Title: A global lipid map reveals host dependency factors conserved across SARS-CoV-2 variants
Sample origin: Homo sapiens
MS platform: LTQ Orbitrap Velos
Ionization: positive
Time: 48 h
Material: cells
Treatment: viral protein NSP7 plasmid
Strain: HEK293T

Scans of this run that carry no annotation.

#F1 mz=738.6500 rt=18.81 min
- MAJOR (above 50% of base peak): 184.0632
- MODERATE (10-50%): 721.6609	185.0757

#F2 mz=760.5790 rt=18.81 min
- MAJOR (above 50% of base peak): 184.0744
- MODERATE (10-50%): 577.5665	185.0780
- MINOR (below 10%): 701.5594	186.0788	146.9826

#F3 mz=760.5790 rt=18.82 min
- MAJOR (above 50% of base peak): 701.5407	184.0413
- MODERATE (10-50%): 185.0522
- MINOR (below 10%): 702.2629	577.6165	186.0219

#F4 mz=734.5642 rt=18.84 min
- MAJOR (above 50% of base peak): 184.0816
- MODERATE (10-50%): 186.0925	185.0694
- MINOR (below 10%): 482.5221	350.3481

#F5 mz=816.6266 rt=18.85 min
- MAJOR (above 50% of base peak): 758.5850
- MODERATE (10-50%): 675.5762	631.5394
- MINOR (below 10%): 770.6497	757.9621	630.5844	629.6146	605.5964

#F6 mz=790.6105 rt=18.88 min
- MAJOR (above 50% of base peak): 649.5111
- MODERATE (10-50%): 732.5233	605.5983
- MINOR (below 10%): 731.5063	730.4148	604.7287	183.9986

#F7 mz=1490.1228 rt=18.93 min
- MAJOR (above 50% of base peak): 758.5135	732.5068
- MODERATE (10-50%): 772.5515	746.4873
- MINOR (below 10%): 1431.0536	941.6067	915.6929

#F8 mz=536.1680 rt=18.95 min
- MAJOR (above 50% of base peak): 299.0636
- MODERATE (10-50%): 415.0393	359.0307	344.9785	281.0528	167.0565	149.0459
- MINOR (below 10%): 503.1094	355.0718	341.0197	326.9673	239.0966	225.0444	223.0650	221.0858	91.0579

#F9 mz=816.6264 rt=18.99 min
- MAJOR (above 50% of base peak): 758.6052
- MODERATE (10-50%): 757.6049	631.7057
- MINOR (below 10%): 799.8132	773.5283	756.6741	675.5321	674.8620	631.0862	476.3381	184.1381

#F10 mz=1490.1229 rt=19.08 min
- MAJOR (above 50% of base peak): 758.5434	732.5453
- MODERATE (10-50%): 772.5848	746.5900
- MINOR (below 10%): 1431.0573	941.6824	915.5566	733.2848

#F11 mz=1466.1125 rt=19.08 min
- MAJOR (above 50% of base peak): 734.5325	733.5334	732.5811
- MODERATE (10-50%): 747.5698	746.5660
- MINOR (below 10%): 1406.9783	917.6909	916.7101	915.5457	748.5592	731.9354

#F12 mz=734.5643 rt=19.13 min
- MAJOR (above 50% of base peak): 184.0204
- MODERATE (10-50%): 186.0439	185.0506

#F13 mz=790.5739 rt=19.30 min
- MAJOR (above 50% of base peak): 605.8495
- MODERATE (10-50%): 649.5649
- MINOR (below 10%): 550.4219

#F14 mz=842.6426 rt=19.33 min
- MAJOR (above 50% of base peak): 784.5167
- MODERATE (10-50%): 760.4276	657.6096
- MINOR (below 10%): 782.6864	741.3486	701.6014	656.5320	560.2051	558.2929	184.0415

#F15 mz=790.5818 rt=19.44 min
- MAJOR (above 50% of base peak): 605.5453	184.0223
- MODERATE (10-50%): 746.4988	649.5460
- MINOR (below 10%): 747.4932	648.5241	550.3149

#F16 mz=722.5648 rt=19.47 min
- MAJOR (above 50% of base peak): 184.0747
- MODERATE (10-50%): 186.0791	185.0783
- MINOR (below 10%): 722.5612	146.9829

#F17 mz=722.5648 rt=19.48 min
- MAJOR (above 50% of base peak): 184.0204
- MODERATE (10-50%): 598.5098	186.0330	185.0222
- MINOR (below 10%): 705.4034

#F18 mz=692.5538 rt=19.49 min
- MAJOR (above 50% of base peak): 184.0742
- MODERATE (10-50%): 186.0787	185.0778
- MINOR (below 10%): 692.5576

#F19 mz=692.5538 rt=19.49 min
- MAJOR (above 50% of base peak): 184.0472
- MODERATE (10-50%): 186.0578	185.0695
- MINOR (below 10%): 452.3825	451.4346

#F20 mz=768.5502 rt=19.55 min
- MAJOR (above 50% of base peak): 585.4888	184.0744	146.9827
- MODERATE (10-50%): 768.5603	709.4819	563.5068
- MINOR (below 10%): 627.5289	467.2570	185.0783

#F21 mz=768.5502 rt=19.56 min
- MAJOR (above 50% of base peak): 709.4274	627.5274
- MODERATE (10-50%): 626.5790	585.4880
- MINOR (below 10%): 710.0829	628.1641	625.5323	184.0222

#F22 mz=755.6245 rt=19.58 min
- MAJOR (above 50% of base peak): 184.0073
- MODERATE (10-50%): 696.4884	184.9950
- MINOR (below 10%): 695.4429	572.5395	186.0168

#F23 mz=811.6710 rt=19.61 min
- MAJOR (above 50% of base peak): 753.4770
- MODERATE (10-50%): 714.5436	184.0188
- MINOR (below 10%): 794.5785	792.2441	782.0266	775.5783	769.6285	768.5807	725.6501	724.6213	713.7203	671.5843	628.5668	627.5076	626.6296	605.6859	604.8039	529.3218	528.2118	525.3390	507.2405	464.3218	207.9826	186.0454	185.0880

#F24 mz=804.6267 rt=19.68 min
- MAJOR (above 50% of base peak): 746.5530	619.5242	605.5817
- MODERATE (10-50%): 745.5364	663.4758	631.6710	184.0844
- MINOR (below 10%): 786.5536	761.4681	744.5757	683.6489	675.9043	621.4833	620.2314	420.3957

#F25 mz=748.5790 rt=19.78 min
- MAJOR (above 50% of base peak): 184.0746
- MODERATE (10-50%): 186.0789	185.0782
- MINOR (below 10%): 748.5822	385.2760

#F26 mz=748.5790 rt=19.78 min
- MAJOR (above 50% of base peak): 364.2643	184.0432
- MODERATE (10-50%): 730.5128	385.3101	186.0239	185.0527
- MINOR (below 10%): 624.6104	266.3061

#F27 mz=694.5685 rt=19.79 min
- MAJOR (above 50% of base peak): 184.0746
- MODERATE (10-50%): 186.0789	185.0781

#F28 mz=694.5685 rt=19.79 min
- MAJOR (above 50% of base peak): 184.0215
- MODERATE (10-50%): 186.0243	185.0334

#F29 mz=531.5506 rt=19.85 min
- MAJOR (above 50% of base peak): 271.3142
- MODERATE (10-50%): 289.3244	259.3144
- MINOR (below 10%): 513.5441	184.0742	105.0013

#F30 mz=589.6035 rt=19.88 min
- MAJOR (above 50% of base peak): 531.6855
- MODERATE (10-50%): 571.6678	513.6902	390.8462	251.2842
- MINOR (below 10%): 572.6273	554.0217	535.3377	534.2606	533.1292	529.3579	515.5931	514.7119	451.4240	319.3632	157.1732	151.1904

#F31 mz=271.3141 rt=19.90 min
- MAJOR (above 50% of base peak): 82.0975
- MODERATE (10-50%): 240.8367	240.1797	135.1517	95.1183	81.1149	67.0437
- MINOR (below 10%): 149.0815	133.1740

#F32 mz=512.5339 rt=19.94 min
- MAJOR (above 50% of base peak): 289.3247	270.3080
- MODERATE (10-50%): 512.5359	288.3187	271.3145	258.3090	242.2504
- MINOR (below 10%): 494.5242	381.1081	373.1400	321.0409	308.3282	305.2948	277.3363	270.3285	211.9370	204.2008	184.0719	182.2295	162.7947	135.1174

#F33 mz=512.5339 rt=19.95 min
- MAJOR (above 50% of base peak): 495.5595	271.3142
- MODERATE (10-50%): 483.5363	289.3312
- MINOR (below 10%): 494.6590	493.5280	288.3273	269.3190	259.2935	254.3105	242.2851

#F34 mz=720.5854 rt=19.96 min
- MAJOR (above 50% of base peak): 184.0744
- MODERATE (10-50%): 186.0788	185.0780

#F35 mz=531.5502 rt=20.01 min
- MAJOR (above 50% of base peak): 271.3141
- MODERATE (10-50%): 289.3248	105.0006
- MINOR (below 10%): 527.7516	273.9149	259.3149	209.8520	199.1764	179.2021	142.9299	139.9765	119.9766	92.1037

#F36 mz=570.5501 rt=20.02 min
- MAJOR (above 50% of base peak): 272.3368
- MODERATE (10-50%): 496.5828	328.3849	254.2993	225.2150
- MINOR (below 10%): 514.5936	283.2943	207.2406	163.1912	158.1984	153.1796	151.1650	137.0906	135.0493	125.1146	123.1081	121.1375

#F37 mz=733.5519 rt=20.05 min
- MAJOR (above 50% of base peak): 592.5333	570.5513	164.0095	120.9669
- MODERATE (10-50%): 690.5109	184.0746
- MINOR (below 10%): 733.5532	610.5436	448.2847	419.2196	401.2090	272.2986	225.2228	164.0302	145.9988

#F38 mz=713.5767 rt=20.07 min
- MAJOR (above 50% of base peak): 572.5567
- MODERATE (10-50%): 571.5526	570.5526
- MINOR (below 10%): 567.5203	226.2281

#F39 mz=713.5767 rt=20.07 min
- MAJOR (above 50% of base peak): 572.6066
- MODERATE (10-50%): 571.6436	570.6374

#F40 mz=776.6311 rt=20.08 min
- MAJOR (above 50% of base peak): 387.2822	386.2791	385.2755
- MODERATE (10-50%): 391.2822	390.2783	184.0744
- MINOR (below 10%): 758.5488	733.4904	717.5294	635.4958	593.5358	571.5594	392.2847	293.3052	292.3027	186.0789	185.0787	164.0098	146.9829	133.1021	131.0866	121.1021	119.0858	107.0863	105.0709	95.0862	93.0705	91.0550

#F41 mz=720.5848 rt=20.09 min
- MAJOR (above 50% of base peak): 184.0744
- MODERATE (10-50%): 186.0787	185.0780
- MINOR (below 10%): 184.0948

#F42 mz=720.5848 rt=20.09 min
- MAJOR (above 50% of base peak): 184.0317
- MODERATE (10-50%): 186.0404	185.0302

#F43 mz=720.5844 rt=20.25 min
- MAJOR (above 50% of base peak): 184.0745
- MODERATE (10-50%): 186.0789	185.0781

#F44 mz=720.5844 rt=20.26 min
- MAJOR (above 50% of base peak): 184.0131
- MODERATE (10-50%): 185.9877	184.9888
- MINOR (below 10%): 677.5744

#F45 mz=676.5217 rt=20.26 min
- MAJOR (above 50% of base peak): 313.2664	312.2634	311.2600
- MODERATE (10-50%): 535.5112	365.2667
- MINOR (below 10%): 369.2436	366.2677	364.2636	308.2973	268.2941	267.2891	266.2854	237.2232	135.1176	124.9382	123.1174	121.1019	97.1018

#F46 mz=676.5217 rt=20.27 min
- MAJOR (above 50% of base peak): 366.2701	365.2909	364.2981
- MODERATE (10-50%): 658.5796	535.5215	313.2756	312.2919	311.2735
- MINOR (below 10%): 657.8287

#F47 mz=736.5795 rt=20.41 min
- MAJOR (above 50% of base peak): 184.0743
- MODERATE (10-50%): 186.0787	185.0779

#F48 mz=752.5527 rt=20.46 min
- MAJOR (above 50% of base peak): 734.5662	388.3242	365.2953	364.3332
- MODERATE (10-50%): 392.3106	391.3356	390.3170	389.3081	387.3079	366.2755
- MINOR (below 10%): 732.6230	709.5745	693.4373	611.5438	363.3720	362.3568	361.3889	266.3129

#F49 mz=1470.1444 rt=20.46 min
- MAJOR (above 50% of base peak): 736.6271	735.6321	734.6017
- MODERATE (10-50%): 749.6586
- MINOR (below 10%): 1411.2201	919.7208	918.7605	917.7955	750.6546	748.6741

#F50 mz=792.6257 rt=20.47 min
- MAJOR (above 50% of base peak): 734.6198	733.5858	651.6010
- MODERATE (10-50%): 607.5820	184.0716
- MINOR (below 10%): 774.7095	749.5948	735.2694	732.6567	652.4320	650.5250	606.6038	605.6581	524.4031

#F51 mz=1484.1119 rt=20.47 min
- MAJOR (above 50% of base peak): 1118.2236	763.6018
- MODERATE (10-50%): 1357.4889	1204.8906	1126.3433	1119.0532	1023.8688	1022.3711	769.6249	758.7080	749.7013	657.6068
- MINOR (below 10%): 984.1971	936.7577	780.5354	502.2666
